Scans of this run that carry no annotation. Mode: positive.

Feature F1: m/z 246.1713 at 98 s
246.1738 100% | 187.0961 25% | 136.9314 22% | 131.0484 21% | 175.0258 14% | 195.0543 12%

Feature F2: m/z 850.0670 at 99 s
808.0015 100% | 808.9879 17% | 675.9854 17% | 147.0730 12% | 431.9342 11% | 655.9735 11% | 806.0616 9% | 208.9593 8% | 446.0682 8% | 292.0938 8% | 257.9487 8% | 443.9347 7% | 584.9343 7% | 809.0440 7%

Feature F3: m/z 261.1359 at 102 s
261.1325 100% | 132.1031 19% | 181.1223 17% | 221.0303 15% | 233.0472 14% | 233.1587 14% | 242.9942 9% | 174.0970 8% | 212.9463 7% | 243.1559 5%

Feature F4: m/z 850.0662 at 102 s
807.9948 100% | 809.0060 20% | 543.9634 14% | 267.9233 13% | 801.0709 12% | 809.0479 12% | 564.9968 11% | 225.9980 11% | 238.9533 11% | 140.9029 10% | 675.9803 10% | 621.2448 10% | 394.9326 9% | 573.8105 9%

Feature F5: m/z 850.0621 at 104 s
807.9920 100% | 809.0043 35% | 810.0135 17% | 729.9177 16% | 695.9791 16% | 675.9738 14% | 225.1105 13% | 487.9494 13% | 622.0389 12% | 692.9534 12% | 221.1198 11% | 169.0518 11% | 655.7314 10% | 227.9189 10%

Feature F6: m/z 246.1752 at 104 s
168.8750 100% | 111.0802 89% | 220.2215 88% | 170.1248 71% | 188.0728 52% | 209.1098 39%

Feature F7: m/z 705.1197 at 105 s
84.0818 100% | 497.0042 22% | 262.8907 21% | 644.0111 19% | 580.0096 18% | 404.9727 17% | 508.0099 16% | 425.9407 16% | 513.7820 15% | 356.8747 14% | 641.6794 13% | 622.0258 13% | 576.0280 12% | 329.0307 12%

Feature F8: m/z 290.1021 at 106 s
290.1015 100% | 249.0040 22% | 133.1015 21% | 228.0464 17% | 244.1021 12% | 156.0782 9% | 245.0877 8% | 217.0901 7%

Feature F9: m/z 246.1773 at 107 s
85.0310 100% | 228.0520 68% | 161.0487 65% | 115.0947 52% | 125.9535 50% | 211.0485 47% | 211.1347 43% | 221.1090 37% | 187.0957 31%

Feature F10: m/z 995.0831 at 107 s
922.0112 100% | 922.9906 29% | 524.9572 27% | 132.0995 22% | 622.0311 21% | 870.7856 20% | 206.8853 19% | 354.1562 19% | 693.9797 18% | 812.2347 18% | 623.0280 17% | 537.9880 15% | 809.9014 14% | 677.9531 13%

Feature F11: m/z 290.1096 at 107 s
290.1070 100% | 244.0904 72% | 275.2576 31% | 123.0442 26% | 285.0273 20% | 264.0191 16% | 271.2608 16% | 262.1418 14% | 272.1622 8%

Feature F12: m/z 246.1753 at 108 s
85.0285 100% | 187.1009 85% | 211.0379 67% | 219.9727 58% | 211.9470 56% | 212.9857 51% | 237.0551 47% | 228.0557 41% | 113.9638 39% | 217.1322 36% | 211.0938 35% | 241.0447 34% | 218.1393 24% | 160.9879 16%

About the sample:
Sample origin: Homo sapiens
MS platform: maXis
Study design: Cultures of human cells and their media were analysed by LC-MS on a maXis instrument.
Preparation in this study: Extraction followed a lab SOP for saliva extraction; LC-MS/MS on a maXis instrument.
Method: maXis
Material: cell culture
Data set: Human cell cultures
